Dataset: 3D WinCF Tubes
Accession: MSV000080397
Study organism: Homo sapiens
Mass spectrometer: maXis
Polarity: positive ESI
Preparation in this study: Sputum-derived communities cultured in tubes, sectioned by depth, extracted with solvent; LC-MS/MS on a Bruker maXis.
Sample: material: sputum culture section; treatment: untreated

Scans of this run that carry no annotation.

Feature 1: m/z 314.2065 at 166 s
99.037 = 14
110.068 = 23
115.033 = 13
129.099 = 22
133.060 = 15
146.074 = 16
169.079 = 14
169.136 = 13
180.029 = 13
180.094 = 17
184.066 = 17
192.063 = 14
199.105 = 14
215.137 = 100
216.126 = 14
229.168 = 14
249.096 = 15
297.137 = 14

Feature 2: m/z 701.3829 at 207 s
120.077 = 25
172.083 = 16
182.078 = 25
215.137 = 24
229.149 = 27
238.118 = 19
245.068 = 16
256.135 = 22
342.179 = 18
370.173 = 34
371.158 = 33
372.236 = 16
431.153 = 16
438.240 = 18
456.247 = 21
483.259 = 22
501.267 = 100
667.328 = 18

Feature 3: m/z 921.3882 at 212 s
120.078 = 50
127.037 = 73
145.050 = 54
215.065 = 47
275.150 = 47
280.109 = 55
366.148 = 47
594.283 = 52
599.187 = 51
600.657 = 61
619.328 = 48
734.402 = 53
762.983 = 52
799.198 = 49
877.452 = 80
878.029 = 50
882.570 = 53
921.377 = 100

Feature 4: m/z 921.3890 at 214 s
86.097 = 67
279.018 = 66
292.101 = 60
385.202 = 62
496.227 = 61
503.257 = 59
616.249 = 63
621.109 = 65
657.327 = 63
686.588 = 100
699.487 = 57
759.998 = 73
786.380 = 67
830.793 = 65
838.609 = 60
873.774 = 65
886.240 = 95
919.262 = 66

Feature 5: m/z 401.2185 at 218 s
84.078 = 14
111.075 = 14
143.114 = 27
147.075 = 14
169.134 = 18
185.168 = 19
196.104 = 14
197.105 = 15
199.104 = 14
205.093 = 27
212.096 = 14
229.155 = 56
249.130 = 15
273.110 = 14
302.149 = 100
310.186 = 15
354.687 = 14
401.221 = 23

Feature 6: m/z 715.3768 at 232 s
84.077 = 12
159.089 = 98
200.140 = 34
203.101 = 43
228.133 = 36
229.135 = 12
259.163 = 16
286.155 = 13
297.155 = 15
300.176 = 11
302.146 = 14
370.186 = 11
397.179 = 12
414.213 = 100
415.214 = 35
416.218 = 20
513.283 = 50
514.278 = 20

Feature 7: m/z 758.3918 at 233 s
86.092 = 20
203.062 = 19
213.083 = 75
288.154 = 18
298.139 = 17
298.175 = 28
316.147 = 24
317.154 = 18
326.170 = 62
327.177 = 16
425.243 = 22
443.249 = 100
444.249 = 35
528.234 = 15
595.313 = 15
614.319 = 18
642.315 = 25
758.389 = 16

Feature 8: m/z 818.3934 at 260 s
136.074 = 17
166.081 = 35
205.125 = 17
232.076 = 17
259.091 = 37
277.117 = 20
282.142 = 17
295.126 = 17
300.150 = 19
367.232 = 69
368.240 = 20
382.220 = 17
395.227 = 100
396.233 = 25
406.161 = 36
424.169 = 33
524.278 = 30
653.310 = 27

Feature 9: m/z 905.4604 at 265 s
213.085 = 61
298.175 = 36
299.139 = 21
316.149 = 24
326.173 = 80
425.240 = 46
426.242 = 31
528.227 = 42
590.320 = 100
591.321 = 71
613.320 = 55
623.303 = 40
641.314 = 84
642.320 = 31
722.368 = 33
740.382 = 91
741.390 = 37
905.471 = 80

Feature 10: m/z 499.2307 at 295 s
109.100 = 7
111.075 = 7
125.033 = 8
157.093 = 7
159.075 = 7
175.029 = 7
210.042 = 9
213.000 = 7
214.040 = 8
215.126 = 7
250.953 = 8
261.108 = 100
262.112 = 32
263.112 = 13
283.947 = 7
326.973 = 8
398.902 = 7
419.057 = 8

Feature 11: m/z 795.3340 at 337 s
129.103 = 14
143.049 = 11
160.997 = 9
168.047 = 11
187.110 = 9
233.021 = 15
295.079 = 10
302.176 = 11
320.771 = 9
409.161 = 100
410.166 = 23
411.185 = 11
422.798 = 10
430.233 = 11
539.062 = 9
587.126 = 9
646.112 = 9
708.984 = 10

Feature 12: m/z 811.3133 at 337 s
184.073 = 13
220.897 = 12
227.097 = 11
267.268 = 11
367.168 = 25
394.216 = 11
409.409 = 12
425.137 = 100
426.141 = 48
427.137 = 33
459.277 = 13
485.118 = 12
526.322 = 12
562.032 = 12
567.526 = 11
602.983 = 11
622.974 = 11
773.883 = 11

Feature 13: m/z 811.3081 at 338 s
120.084 = 7
135.000 = 6
137.080 = 7
215.135 = 7
226.117 = 7
259.119 = 7
279.095 = 6
343.000 = 7
423.747 = 6
425.137 = 100
426.142 = 43
426.211 = 6
427.137 = 13
428.145 = 6
473.854 = 6
627.667 = 8
663.970 = 6
773.988 = 6

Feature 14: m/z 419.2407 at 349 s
111.038 = 15
121.064 = 9
135.005 = 11
140.995 = 10
163.112 = 9
174.913 = 8
221.103 = 8
225.139 = 11
260.926 = 13
284.883 = 9
287.850 = 10
299.084 = 8
305.915 = 11
324.158 = 11
339.141 = 11
389.298 = 10
392.289 = 10
419.242 = 100

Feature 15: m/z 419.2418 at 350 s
84.079 = 8
99.040 = 10
102.084 = 9
119.058 = 8
124.079 = 9
137.094 = 9
150.112 = 8
164.930 = 10
166.048 = 12
221.044 = 7
239.108 = 9
292.918 = 8
298.143 = 9
334.159 = 8
339.969 = 10
371.232 = 8
388.060 = 9
419.242 = 100

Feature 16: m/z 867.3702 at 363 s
126.035 = 5
197.938 = 6
233.155 = 5
277.155 = 5
281.134 = 5
346.965 = 5
411.665 = 6
426.226 = 5
437.200 = 8
453.168 = 100
454.177 = 26
455.169 = 14
515.785 = 5
520.178 = 5
533.092 = 6
563.149 = 6
626.800 = 5
656.822 = 5

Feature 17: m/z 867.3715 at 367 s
453.168 = 100
454.170 = 32
455.170 = 12

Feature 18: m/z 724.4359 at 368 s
123.118 = 7
136.838 = 7
200.193 = 7
238.043 = 7
258.159 = 6
313.324 = 17
314.322 = 9
350.912 = 7
437.194 = 100
438.197 = 31
453.161 = 9
460.180 = 6
514.743 = 6
536.121 = 6
551.147 = 8
575.090 = 6
641.064 = 6
666.501 = 6

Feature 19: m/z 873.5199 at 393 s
104.105 = 28
105.068 = 13
186.073 = 12
228.102 = 15
300.295 = 11
335.148 = 17
353.174 = 14
384.212 = 11
483.248 = 14
530.333 = 12
543.442 = 13
548.286 = 12
594.259 = 17
595.330 = 100
596.327 = 29
690.673 = 12
773.994 = 13
779.046 = 14

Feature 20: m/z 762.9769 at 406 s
86.090 = 9
104.104 = 36
124.926 = 12
177.089 = 9
184.073 = 92
185.074 = 18
459.247 = 12
460.248 = 12
515.306 = 12
518.323 = 100
519.325 = 19
539.505 = 9
559.960 = 12
599.474 = 10
758.589 = 11
759.572 = 9
760.578 = 43
760.670 = 10

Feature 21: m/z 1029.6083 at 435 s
164.004 = 17
277.152 = 12
341.296 = 12
342.337 = 13
349.235 = 14
461.262 = 26
483.334 = 12
504.306 = 100
505.310 = 31
526.285 = 16
546.345 = 25
546.412 = 14
547.374 = 13
548.302 = 77
549.294 = 53
570.272 = 15
638.465 = 12
911.367 = 12

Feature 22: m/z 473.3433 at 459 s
132.092 = 16
151.076 = 15
168.070 = 11
179.065 = 12
206.897 = 12
217.111 = 11
225.073 = 14
229.190 = 13
245.121 = 14
263.915 = 12
265.270 = 11
321.141 = 12
363.198 = 11
375.330 = 12
412.290 = 12
414.258 = 17
459.303 = 11
473.347 = 100

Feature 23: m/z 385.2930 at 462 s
84.075 = 8
97.991 = 12
100.118 = 10
107.096 = 9
109.100 = 8
175.980 = 10
187.034 = 9
208.112 = 9
237.112 = 18
264.264 = 8
270.279 = 13
272.162 = 10
324.327 = 17
325.381 = 8
327.083 = 10
347.317 = 8
351.934 = 10
385.294 = 100

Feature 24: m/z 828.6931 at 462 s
65.881 = 7
184.072 = 100
185.078 = 11
198.126 = 7
233.067 = 6
252.268 = 7
254.287 = 7
264.271 = 20
280.083 = 7
551.500 = 9
552.501 = 8
618.616 = 7
629.158 = 7
630.618 = 10
631.627 = 7
649.628 = 25
689.637 = 7
810.680 = 11

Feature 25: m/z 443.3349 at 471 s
115.959 = 11
144.078 = 12
164.925 = 11
173.961 = 11
178.101 = 11
184.083 = 11
187.004 = 11
197.027 = 10
208.152 = 11
214.084 = 12
248.128 = 13
285.266 = 10
287.190 = 11
340.325 = 11
341.338 = 17
402.222 = 10
441.350 = 12
443.334 = 100

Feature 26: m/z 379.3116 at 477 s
81.067 = 7
101.058 = 7
105.064 = 8
133.060 = 8
138.130 = 7
171.117 = 6
177.092 = 7
182.084 = 12
183.088 = 8
200.148 = 9
223.127 = 7
227.106 = 6
292.914 = 7
295.284 = 6
323.168 = 7
333.324 = 7
377.266 = 7
379.312 = 100

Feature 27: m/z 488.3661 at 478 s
109.100 = 25
130.148 = 29
155.013 = 28
179.070 = 31
207.065 = 30
211.047 = 25
220.920 = 21
225.071 = 24
238.172 = 21
247.133 = 21
248.118 = 23
293.180 = 31
310.911 = 23
367.347 = 23
471.395 = 22
485.445 = 32
486.016 = 26
488.367 = 100

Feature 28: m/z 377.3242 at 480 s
83.055 = 37
106.071 = 31
109.077 = 36
128.059 = 31
134.057 = 29
143.084 = 72
144.085 = 54
171.119 = 28
179.081 = 35
182.087 = 84
184.074 = 29
192.952 = 33
192.996 = 35
195.092 = 100
204.099 = 32
228.979 = 34
251.142 = 28
325.950 = 29

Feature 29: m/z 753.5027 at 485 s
93.071 = 11
129.053 = 12
138.055 = 12
175.032 = 15
184.071 = 100
194.117 = 13
205.194 = 12
253.255 = 13
339.293 = 12
339.365 = 12
361.273 = 13
370.367 = 13
388.248 = 73
388.319 = 13
389.250 = 23
399.194 = 12
477.288 = 12
697.469 = 14

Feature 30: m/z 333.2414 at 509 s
95.065 = 11
98.983 = 11
101.059 = 14
107.046 = 10
109.098 = 28
110.055 = 10
110.095 = 12
127.031 = 11
136.105 = 13
137.094 = 10
139.108 = 10
150.089 = 11
152.106 = 10
165.089 = 10
179.923 = 10
195.086 = 30
218.893 = 11
224.127 = 100

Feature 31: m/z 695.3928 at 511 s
165.084 = 10
177.140 = 7
184.072 = 18
232.143 = 9
311.077 = 8
315.266 = 8
333.147 = 8
359.119 = 7
371.263 = 10
477.258 = 7
523.467 = 7
610.403 = 7
632.401 = 9
686.299 = 7
692.390 = 7
693.468 = 12
693.515 = 7
695.394 = 100

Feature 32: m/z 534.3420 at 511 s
84.075 = 10
89.058 = 9
104.103 = 9
185.142 = 8
197.092 = 9
221.187 = 10
222.113 = 9
234.175 = 11
282.276 = 14
316.096 = 9
385.317 = 8
421.937 = 8
422.216 = 24
423.217 = 20
425.227 = 9
475.295 = 10
478.272 = 12
534.342 = 100

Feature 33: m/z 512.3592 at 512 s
99.039 = 21
140.064 = 20
182.081 = 23
183.099 = 19
200.127 = 60
200.162 = 17
238.143 = 100
239.148 = 13
266.138 = 29
280.149 = 13
284.154 = 20
285.151 = 14
294.206 = 17
322.208 = 13
326.156 = 21
341.209 = 15
382.225 = 13
438.284 = 16

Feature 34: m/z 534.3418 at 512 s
120.964 = 8
136.072 = 7
147.098 = 6
191.118 = 6
213.004 = 7
227.124 = 6
250.186 = 8
279.172 = 7
332.302 = 6
348.139 = 6
349.150 = 6
349.324 = 6
366.155 = 10
422.214 = 28
423.216 = 16
478.277 = 15
515.385 = 6
534.342 = 100

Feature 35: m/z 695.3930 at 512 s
138.055 = 9
147.076 = 9
184.074 = 17
250.847 = 9
278.296 = 11
292.126 = 9
320.152 = 9
333.241 = 13
352.176 = 10
364.200 = 9
369.339 = 11
377.154 = 9
421.370 = 9
562.151 = 10
605.882 = 14
652.262 = 9
669.457 = 11
695.393 = 100

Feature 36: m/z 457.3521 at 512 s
97.095 = 9
123.076 = 9
144.073 = 7
155.077 = 8
173.073 = 7
178.170 = 9
184.081 = 15
195.101 = 8
210.092 = 7
245.159 = 8
335.316 = 7
368.362 = 7
369.198 = 8
378.326 = 8
383.335 = 7
425.337 = 10
439.336 = 9
457.350 = 100

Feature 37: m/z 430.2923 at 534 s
119.064 = 9
123.077 = 8
139.075 = 9
152.069 = 10
167.069 = 9
169.112 = 8
171.075 = 9
179.105 = 8
192.877 = 10
193.143 = 9
195.066 = 11
195.142 = 9
241.963 = 11
313.873 = 10
318.168 = 18
319.167 = 17
337.181 = 9
430.292 = 100

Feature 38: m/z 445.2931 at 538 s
93.065 = 7
126.961 = 8
153.046 = 8
155.062 = 9
183.056 = 8
184.077 = 8
184.101 = 7
200.159 = 8
213.143 = 8
223.127 = 8
321.180 = 7
323.125 = 7
333.168 = 17
360.159 = 7
389.232 = 20
390.236 = 8
404.182 = 7
445.291 = 100

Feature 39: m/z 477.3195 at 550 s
93.890 = 12
105.068 = 13
123.116 = 13
135.116 = 15
159.078 = 10
171.075 = 14
178.061 = 12
185.092 = 12
191.175 = 10
209.093 = 11
235.071 = 12
365.192 = 41
366.195 = 26
382.364 = 11
391.313 = 11
438.294 = 11
475.305 = 11
477.321 = 100

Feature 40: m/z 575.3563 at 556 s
91.053 = 16
95.084 = 18
211.040 = 15
213.073 = 15
217.119 = 15
233.072 = 24
236.955 = 15
251.088 = 100
252.099 = 20
265.256 = 16
269.100 = 16
291.086 = 22
403.209 = 28
463.224 = 15
513.327 = 17
515.335 = 48
573.430 = 23
575.354 = 92

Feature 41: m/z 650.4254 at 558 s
250.256 = 19
252.269 = 36
264.269 = 100
265.269 = 25
288.160 = 24
326.160 = 30
396.271 = 26
456.302 = 54
457.300 = 22
568.422 = 43
569.426 = 18
590.401 = 76
591.399 = 19
592.407 = 19
631.621 = 19
647.418 = 21
648.519 = 25
650.425 = 62

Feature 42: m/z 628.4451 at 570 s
219.100 = 33
223.063 = 53
266.136 = 29
275.164 = 52
308.150 = 100
331.228 = 25
354.221 = 24
355.069 = 55
356.070 = 30
357.060 = 36
364.209 = 30
371.103 = 38
372.102 = 28
385.166 = 36
438.281 = 23
456.294 = 44
568.421 = 58
628.443 = 24

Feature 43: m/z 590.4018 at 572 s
109.073 = 8
120.080 = 9
135.079 = 8
183.067 = 7
224.126 = 9
249.108 = 7
253.068 = 9
254.071 = 7
272.004 = 7
310.309 = 9
366.148 = 11
368.139 = 8
422.209 = 11
478.276 = 33
479.275 = 14
480.290 = 7
531.363 = 11
590.403 = 100

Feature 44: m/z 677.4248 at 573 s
149.098 = 12
169.097 = 10
495.270 = 25
505.279 = 25
506.329 = 11
533.409 = 14
551.324 = 34
552.319 = 13
565.295 = 27
566.317 = 10
607.395 = 19
608.397 = 16
617.409 = 20
618.413 = 17
663.456 = 16
674.458 = 17
675.463 = 15
677.422 = 100

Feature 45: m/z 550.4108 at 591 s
97.099 = 6
121.064 = 8
147.117 = 7
175.109 = 18
184.109 = 6
193.117 = 5
202.122 = 53
203.130 = 10
220.131 = 22
221.120 = 6
230.118 = 10
248.127 = 100
249.130 = 23
252.267 = 5
264.267 = 16
266.138 = 33
278.141 = 5
436.268 = 5

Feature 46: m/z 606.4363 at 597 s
190.123 = 29
217.122 = 33
235.133 = 36
258.148 = 71
259.151 = 27
276.159 = 100
277.157 = 48
278.161 = 17
322.162 = 85
323.172 = 17
336.181 = 39
337.181 = 40
364.175 = 19
425.403 = 16
434.289 = 59
603.397 = 16
604.575 = 27
606.440 = 39

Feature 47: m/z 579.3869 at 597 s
101.064 = 12
166.094 = 10
167.100 = 9
202.133 = 11
211.098 = 13
224.054 = 12
353.206 = 9
389.240 = 10
401.333 = 10
465.255 = 10
467.263 = 17
515.447 = 10
524.321 = 12
532.262 = 10
535.309 = 14
577.370 = 70
577.448 = 15
579.385 = 100

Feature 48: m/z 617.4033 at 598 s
151.046 = 9
209.102 = 10
210.103 = 11
275.279 = 9
281.113 = 9
291.192 = 10
363.172 = 9
374.300 = 9
392.423 = 10
393.157 = 11
394.160 = 12
497.234 = 10
505.280 = 50
506.278 = 13
507.295 = 12
615.473 = 11
615.572 = 28
617.404 = 100

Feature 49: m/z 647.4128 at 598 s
101.068 = 33
235.131 = 47
252.267 = 13
263.128 = 18
264.267 = 70
265.272 = 19
281.138 = 28
282.138 = 14
282.283 = 22
299.152 = 15
333.211 = 18
455.315 = 12
475.260 = 26
532.285 = 14
535.287 = 13
587.393 = 23
645.472 = 16
647.411 = 100

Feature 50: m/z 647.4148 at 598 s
107.079 = 11
235.134 = 32
236.191 = 10
263.126 = 19
264.134 = 15
264.268 = 60
265.276 = 18
269.097 = 13
281.140 = 27
282.279 = 14
299.150 = 15
336.212 = 17
535.292 = 10
536.302 = 10
587.398 = 17
589.409 = 11
645.483 = 22
647.414 = 100

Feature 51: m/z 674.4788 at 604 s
184.075 = 24
193.085 = 64
205.082 = 25
219.069 = 35
221.081 = 25
233.080 = 26
237.075 = 30
239.092 = 100
251.093 = 27
255.084 = 24
257.097 = 33
279.087 = 78
297.098 = 74
353.157 = 49
409.227 = 44
617.405 = 42
617.413 = 34
672.452 = 38

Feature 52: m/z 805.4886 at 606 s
149.057 = 12
184.073 = 86
415.176 = 100
416.181 = 26
471.236 = 70
472.239 = 35
527.301 = 63
528.307 = 20
529.303 = 15
563.228 = 33
581.236 = 11
619.286 = 14
623.509 = 12
675.358 = 21
731.409 = 15
732.412 = 11
787.487 = 12
805.496 = 18

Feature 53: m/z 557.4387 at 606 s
121.093 = 13
128.063 = 16
149.103 = 12
154.086 = 16
155.146 = 12
167.079 = 13
198.122 = 15
271.244 = 12
290.175 = 14
325.341 = 12
328.204 = 19
336.150 = 13
356.070 = 11
443.135 = 11
448.352 = 12
494.502 = 12
555.570 = 18
557.437 = 100

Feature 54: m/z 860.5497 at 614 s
93.929 = 21
117.065 = 18
120.968 = 20
192.121 = 18
284.001 = 31
303.124 = 20
361.194 = 23
381.149 = 32
383.177 = 18
693.451 = 18
721.472 = 21
725.556 = 28
782.502 = 19
800.526 = 20
804.536 = 21
856.566 = 22
858.525 = 44
860.545 = 100

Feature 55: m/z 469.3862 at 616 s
86.094 = 8
95.080 = 9
98.092 = 12
109.150 = 10
184.890 = 9
266.277 = 9
280.305 = 9
322.345 = 33
323.351 = 15
326.305 = 60
327.310 = 15
368.355 = 20
369.355 = 20
406.346 = 8
425.376 = 8
466.419 = 9
467.802 = 9
469.385 = 100

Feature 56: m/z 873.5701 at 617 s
124.083 = 9
184.072 = 13
185.079 = 9
207.122 = 10
268.001 = 11
282.132 = 10
390.190 = 15
392.193 = 10
446.246 = 11
447.267 = 13
452.224 = 9
575.510 = 10
605.406 = 17
688.642 = 10
811.287 = 10
812.526 = 13
813.549 = 17
873.561 = 100

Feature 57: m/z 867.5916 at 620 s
101.068 = 14
146.982 = 10
184.070 = 12
326.171 = 12
344.187 = 10
372.176 = 19
373.186 = 11
390.191 = 100
391.198 = 29
432.203 = 13
446.258 = 15
447.260 = 10
506.278 = 13
507.278 = 16
618.405 = 10
726.565 = 10
792.584 = 10
808.574 = 16

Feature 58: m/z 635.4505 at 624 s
124.082 = 20
227.136 = 13
241.071 = 13
248.222 = 11
250.248 = 13
252.269 = 19
264.271 = 36
264.316 = 11
328.332 = 13
425.407 = 12
521.308 = 19
521.478 = 11
522.290 = 11
523.325 = 14
524.330 = 18
632.616 = 18
633.435 = 47
635.448 = 100

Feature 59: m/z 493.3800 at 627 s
66.997 = 8
81.064 = 8
108.920 = 8
109.064 = 20
153.051 = 14
155.015 = 8
181.046 = 47
182.085 = 8
222.807 = 9
294.319 = 8
405.327 = 100
406.328 = 46
407.322 = 7
433.322 = 61
434.324 = 42
451.330 = 34
452.335 = 9
493.377 = 11

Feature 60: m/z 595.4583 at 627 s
101.069 = 21
104.107 = 11
138.095 = 13
163.118 = 11
190.122 = 23
192.139 = 15
193.137 = 15
204.176 = 13
218.197 = 13
234.108 = 17
236.132 = 14
238.108 = 11
262.106 = 33
263.116 = 21
264.124 = 100
310.309 = 41
313.200 = 15
595.455 = 94

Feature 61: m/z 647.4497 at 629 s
121.060 = 4
166.089 = 4
181.043 = 5
210.083 = 6
251.096 = 4
253.069 = 6
263.198 = 4
264.267 = 27
282.284 = 11
282.317 = 5
314.173 = 4
337.236 = 4
423.199 = 13
517.321 = 5
518.316 = 4
535.324 = 43
536.331 = 14
647.453 = 100

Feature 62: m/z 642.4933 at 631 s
135.075 = 12
154.056 = 5
163.073 = 15
181.047 = 70
181.086 = 13
182.053 = 21
191.070 = 12
207.064 = 13
208.070 = 9
209.078 = 46
235.058 = 51
236.060 = 12
253.069 = 100
254.074 = 14
255.075 = 11
271.078 = 15
313.275 = 7
467.364 = 7

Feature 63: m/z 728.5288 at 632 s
184.071 = 75
189.082 = 17
217.085 = 20
279.086 = 100
280.088 = 18
297.096 = 74
337.273 = 25
363.288 = 15
409.240 = 14
520.373 = 17
542.491 = 41
543.495 = 37
589.513 = 15
666.484 = 22
667.483 = 18
669.426 = 17
669.486 = 15
725.557 = 27

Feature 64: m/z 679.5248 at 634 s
204.133 = 21
242.285 = 19
274.132 = 21
279.133 = 24
320.151 = 21
336.197 = 14
353.209 = 14
391.257 = 100
392.263 = 41
409.269 = 29
455.294 = 13
465.327 = 29
466.324 = 13
567.396 = 13
578.475 = 15
595.469 = 18
677.507 = 15
679.525 = 13

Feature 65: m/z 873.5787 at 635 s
110.073 = 14
184.075 = 14
189.032 = 15
193.168 = 14
249.165 = 13
281.117 = 16
283.995 = 17
304.158 = 13
311.118 = 13
322.175 = 14
326.175 = 14
349.130 = 14
469.308 = 14
599.464 = 14
689.628 = 15
720.499 = 13
813.562 = 17
873.575 = 100

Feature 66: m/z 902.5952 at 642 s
133.078 = 10
315.177 = 13
349.130 = 28
367.136 = 13
375.225 = 9
406.181 = 20
409.147 = 9
423.202 = 19
479.269 = 23
480.271 = 20
481.266 = 9
651.427 = 12
738.546 = 17
845.538 = 9
846.563 = 10
899.594 = 34
900.587 = 20
902.588 = 100

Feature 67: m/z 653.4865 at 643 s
87.039 = 9
260.788 = 8
263.762 = 8
264.268 = 34
265.272 = 31
266.066 = 8
267.082 = 11
270.056 = 8
282.271 = 14
283.075 = 16
285.094 = 11
293.244 = 13
362.307 = 8
461.481 = 10
463.725 = 10
632.614 = 9
650.495 = 18
653.491 = 100

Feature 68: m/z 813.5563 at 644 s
184.071 = 100
200.117 = 25
203.128 = 20
207.998 = 15
252.268 = 14
264.267 = 27
319.205 = 14
323.114 = 16
324.117 = 17
362.157 = 17
379.170 = 17
616.598 = 14
634.606 = 16
754.544 = 13
796.657 = 21
810.578 = 21
811.607 = 19
813.552 = 63

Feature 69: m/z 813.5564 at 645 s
184.072 = 100
203.125 = 16
207.996 = 36
252.270 = 17
261.167 = 16
264.267 = 23
283.119 = 26
305.104 = 17
323.112 = 42
360.139 = 26
362.160 = 30
379.174 = 44
380.165 = 16
417.235 = 20
436.226 = 32
454.258 = 25
753.542 = 24
813.561 = 43

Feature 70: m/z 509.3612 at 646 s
101.073 = 14
132.102 = 13
174.087 = 13
184.904 = 15
192.197 = 13
222.125 = 15
254.253 = 13
256.260 = 14
283.172 = 13
305.006 = 16
323.196 = 20
374.876 = 13
397.235 = 43
398.234 = 17
469.332 = 23
471.361 = 14
506.475 = 13
509.362 = 100

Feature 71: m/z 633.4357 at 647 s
101.073 = 14
124.084 = 14
161.093 = 19
171.083 = 17
176.078 = 14
208.172 = 13
209.114 = 15
216.128 = 13
241.074 = 14
252.273 = 14
264.273 = 16
277.219 = 13
277.299 = 15
281.295 = 13
409.185 = 30
521.317 = 50
535.060 = 14
633.436 = 100

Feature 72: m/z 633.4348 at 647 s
207.999 = 7
218.014 = 6
225.106 = 6
239.056 = 6
281.108 = 6
292.221 = 6
338.391 = 6
351.367 = 6
409.194 = 7
465.242 = 11
475.374 = 6
490.497 = 6
521.307 = 23
522.311 = 16
529.034 = 6
593.536 = 6
631.490 = 6
633.432 = 100

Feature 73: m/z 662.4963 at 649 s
82.024 = 13
124.086 = 10
211.055 = 10
227.203 = 10
252.264 = 14
264.268 = 36
292.299 = 11
311.307 = 10
324.151 = 12
380.213 = 11
550.370 = 21
551.376 = 19
552.353 = 15
553.363 = 11
659.438 = 10
659.513 = 14
660.482 = 15
662.493 = 100

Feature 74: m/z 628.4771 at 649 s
93.064 = 12
125.020 = 16
149.057 = 19
167.079 = 13
177.060 = 18
217.122 = 11
221.044 = 31
222.045 = 21
223.136 = 17
233.118 = 11
239.053 = 100
240.062 = 12
241.071 = 14
295.118 = 23
297.132 = 13
313.131 = 17
324.323 = 12
351.189 = 15
